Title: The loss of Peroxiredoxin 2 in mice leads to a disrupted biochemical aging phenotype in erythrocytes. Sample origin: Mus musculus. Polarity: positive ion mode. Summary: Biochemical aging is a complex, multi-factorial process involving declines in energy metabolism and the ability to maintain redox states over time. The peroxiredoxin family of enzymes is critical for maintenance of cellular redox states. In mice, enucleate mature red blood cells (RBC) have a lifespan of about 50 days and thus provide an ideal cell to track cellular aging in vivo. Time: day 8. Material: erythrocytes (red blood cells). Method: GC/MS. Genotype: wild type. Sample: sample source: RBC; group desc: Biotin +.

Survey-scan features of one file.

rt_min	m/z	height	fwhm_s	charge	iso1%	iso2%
17.17	220.7	7.3e4	1	-	-	-
17.17	102.9	6.3e4	1	-	-	-
17.17	250.2	5.9e4	4	-	-	-
17.18	133.8	6.3e4	4	-	-	-
17.18	267.1	1.9e5	9	-	-	-
17.18	204.1	8.2e4	3	-	-	-
17.18	71.9	7.8e4	5	-	-	-
17.19	431.2	9.8e4	2	-	-	-
17.19	178.0	6.6e4	3	-	-	-
17.19	428.4	6.4e4	3	-	-	-
17.19	264.3	6.5e4	1	-	-	-
17.19	194.2	8.5e4	2	-	-	-
17.20	197.2	9.5e4	1	-	-	-
17.20	249.8	6.0e4	3	-	-	-
17.20	222.2	6.6e4	5	-	-	-
17.20	163.1	6.5e4	3	-	-	-
17.21	134.8	6.4e4	2	-	-	-
17.21	341.8	1.2e5	2	-	-	-
17.22	96.1	2.5e5	3	-	-	-
17.22	132.5	1.0e5	2	-	-	-
17.22	431.2	7.0e4	1	-	-	-
17.22	205.7	1.3e5	1	-	-	-
17.22	146.3	9.5e4	2	-	-	-
17.22	189.1	8.4e4	1	-	-	-
17.22	97.1	7.8e4	2	-	-	-
17.23	72.0	1.6e5	1	-	-	-
17.23	76.9	6.4e4	3	-	-	-
17.24	203.9	7.3e4	1	-	-	-
17.24	133.1	2.7e5	3	-	-	-
17.24	134.1	9.1e4	2	-	-	-
17.24	161.0	6.8e4	5	-	-	-
17.24	310.8	6.7e4	2	-	-	-
17.25	72.3	2.4e5	1	-	-	-
17.25	401.0	7.7e4	3	1	41	-
17.25	77.9	6.2e4	2	-	-	-
17.25	181.1	6.2e4	1	-	-	-
17.25	429.6	6.1e4	2	-	-	-
17.25	96.5	1.0e5	1	-	-	-
17.25	279.2	6.1e4	2	-	-	-
17.26	95.7	2.0e5	1	-	-	-
17.26	279.8	1.0e5	2	-	-	-
17.26	220.0	6.5e4	2	-	-	-
17.26	415.9	6.1e4	3	-	-	-
17.26	144.9	7.0e4	4	-	-	-
17.26	313.3	7.0e4	2	-	-	-
17.26	177.0	1.1e5	1	-	-	-
17.27	176.1	6.1e4	1	-	-	-
17.27	431.0	7.4e4	3	-	-	-
17.27	117.1	7.3e4	2	-	-	-
17.28	249.3	7.4e4	2	-	-	-
17.28	135.1	1.1e5	2	-	-	-
17.28	190.3	9.3e4	3	-	-	-
17.28	269.1	8.1e4	3	-	-	-
17.28	329.1	6.4e4	2	-	-	-
17.28	326.1	8.5e4	9	-	-	-
17.28	414.8	7.9e4	1	-	-	-
17.28	357.2	6.6e4	1	-	-	-
17.29	356.0	1.0e5	2	-	-	-
17.29	430.1	1.0e5	3	-	-	-
17.29	77.2	7.0e4	2	-	-	-
17.30	415.2	7.4e4	1	-	-	-
17.30	429.1	1.7e5	2	-	-	-
17.30	132.2	9.6e4	1	-	-	-
17.31	340.3	1.1e5	2	-	-	-
17.31	146.5	1.7e5	1	-	-	-
17.31	134.1	8.0e4	2	-	-	-
17.31	161.0	5.9e4	1	-	-	-
17.31	190.6	1.4e5	1	-	-	-
17.31	71.2	6.1e4	2	-	-	-
17.32	203.0	6.2e4	1	-	-	-
17.32	118.6	6.0e4	2	-	-	-
17.33	355.0	1.5e5	3	-	-	-
17.33	177.1	1.0e5	3	-	-	-
17.33	223.1	9.6e4	1	-	-	-
17.33	205.5	2.4e5	3	-	-	-
17.33	220.6	6.2e4	2	-	-	-
17.34	95.9	2.5e5	5	-	-	-
17.34	280.3	1.4e5	7	-	-	-
17.34	269.0	7.4e4	2	-	-	-
17.34	163.2	6.2e4	2	-	-	-
17.35	415.2	1.2e5	2	1	33	-
17.35	326.0	1.1e5	2	-	-	-
17.35	324.6	7.0e4	2	-	-	-
17.35	401.2	6.6e4	2	-	-	-
17.36	95.5	8.0e4	3	-	-	-
17.36	222.2	6.9e4	1	-	-	-
17.36	71.8	6.1e4	3	-	-	-
17.36	265.1	1.5e5	5	-	-	-
17.36	118.7	9.0e4	2	-	-	-
17.36	385.2	5.9e4	2	-	-	-
17.36	354.9	1.3e5	2	-	-	-
17.36	117.1	7.3e4	6	-	-	-
17.36	203.4	6.5e4	3	-	-	-
17.36	88.9	6.2e4	2	-	-	-
17.37	82.2	6.4e4	1	-	-	-
17.37	189.4	6.0e4	1	-	-	-
17.37	197.1	7.5e4	2	-	-	-
17.37	342.8	6.2e4	2	-	-	-
17.38	414.9	8.2e4	3	-	-	-
17.38	344.1	6.0e4	2	-	-	-
17.38	279.1	6.7e4	4	-	-	-
17.39	280.3	1.6e5	1	-	-	-
17.39	343.4	1.2e5	5	-	-	-
17.39	97.1	6.6e4	2	-	-	-
17.39	311.3	2.4e5	1	-	-	-
17.39	72.3	2.3e5	1	-	-	-
17.39	312.3	9.1e4	2	-	-	-
17.39	131.2	8.9e4	1	-	-	-
17.39	339.0	6.5e4	4	-	-	-
17.39	269.2	6.4e4	3	1	30	-
17.40	132.2	1.0e5	3	-	-	-
17.40	309.9	8.1e4	1	-	-	-
17.40	129.1	7.8e4	2	-	-	-
17.40	190.6	1.3e5	2	-	-	-
17.40	204.5	9.6e4	1	-	-	-
17.40	219.3	7.3e4	3	-	-	-
17.40	279.5	6.2e4	2	-	-	-
17.41	310.9	1.1e5	2	-	-	-
17.41	96.7	6.3e4	3	-	-	-
17.41	264.6	8.4e4	2	-	-	-
17.41	324.3	6.4e4	1	-	-	-
17.41	251.1	7.9e4	2	-	-	-
17.42	57.1	6.6e4	3	-	-	-
17.43	145.5	6.7e4	2	-	-	-
17.43	179.3	6.1e4	4	-	-	-
17.43	190.2	8.4e4	3	-	-	-
17.43	295.2	6.2e4	2	-	-	-
17.44	133.0	2.4e5	9	-	-	-
17.44	266.1	7.0e4	3	-	-	-
17.44	192.2	1.5e5	3	-	-	-
17.44	415.0	9.7e4	1	1	40	-
17.44	328.1	8.4e4	1	-	-	-
17.44	309.3	6.9e4	2	1	30	-
17.45	95.5	1.0e5	3	-	-	-
17.45	71.4	8.5e4	1	-	-	-
17.45	134.8	8.9e4	2	-	-	-
17.45	223.0	8.7e4	1	-	-	-
17.45	415.5	6.3e4	2	-	-	-
17.45	324.5	6.0e4	3	-	-	-
17.45	340.4	1.4e5	3	-	-	-
17.46	147.9	8.0e4	2	-	-	-
17.46	250.8	7.6e4	2	-	-	-
17.46	177.2	1.1e5	2	-	-	-
17.46	268.0	7.3e4	2	-	-	-
17.46	222.2	6.3e4	2	-	-	-
17.47	249.0	9.6e4	4	-	-	-
17.47	145.1	6.9e4	2	-	-	-
17.47	146.2	8.9e4	1	-	-	-
17.47	283.9	6.0e4	3	-	-	-
17.47	71.4	5.9e4	2	-	-	-
17.48	428.7	9.4e4	2	-	-	-
17.48	266.6	1.1e5	3	-	-	-
17.48	119.0	1.1e5	3	-	-	-
17.48	326.1	9.5e4	1	-	-	-
17.48	203.9	9.5e4	2	-	-	-
17.48	103.0	7.5e4	1	-	-	-
17.48	55.2	6.2e4	3	-	-	-
17.48	315.1	6.1e4	1	-	-	-
17.48	96.8	5.9e4	2	-	-	-
17.48	205.1	1.6e5	2	-	-	-
17.48	194.1	7.4e4	2	-	-	-
17.48	197.2	6.2e4	2	-	-	-
17.48	250.2	6.1e4	4	-	-	-
17.49	267.1	2.0e5	9	-	-	-
17.49	356.1	8.8e4	2	1	38	-
17.49	189.1	7.9e4	3	-	-	-
17.49	269.2	6.7e4	1	-	-	-
17.49	328.9	6.1e4	2	-	-	-
17.50	279.8	6.6e4	3	-	-	-
17.50	71.0	6.2e4	2	-	-	-
17.50	249.1	1.3e5	1	-	-	-
17.50	95.6	1.5e5	2	-	-	-
17.51	220.9	2.0e5	2	-	-	-
17.51	414.6	7.6e4	1	-	-	-
17.51	399.4	6.2e4	1	-	-	-
17.51	429.2	1.9e5	8	-	-	-
17.51	165.1	7.8e4	1	-	-	-
17.52	59.0	1.2e5	2	-	-	-
17.52	121.1	6.7e4	1	-	-	-
17.52	179.1	6.2e4	2	-	-	-
17.52	399.1	6.1e4	5	-	-	-
17.52	430.3	9.5e4	1	-	-	-
17.53	203.4	9.0e4	3	-	-	-
17.53	204.5	9.5e4	4	-	-	-
17.53	295.2	6.6e4	7	-	-	-
17.53	325.0	1.9e5	4	-	-	-
17.53	135.0	1.3e5	2	-	-	-
17.53	417.3	7.2e4	2	-	-	-
17.54	146.4	1.3e5	3	-	-	-
17.54	145.6	6.6e4	4	-	-	-
17.54	219.1	6.5e4	2	-	-	-
17.55	134.2	9.2e4	4	-	-	-
17.55	415.2	8.8e4	3	-	-	-
17.55	279.7	7.2e4	5	-	-	-
17.55	269.1	6.5e4	4	-	-	-
17.55	55.2	6.1e4	4	-	-	-
17.55	266.2	8.1e4	3	-	-	-
17.55	189.4	6.8e4	2	-	-	-
17.55	344.0	6.2e4	2	-	-	-
17.55	416.2	5.9e4	2	-	-	-
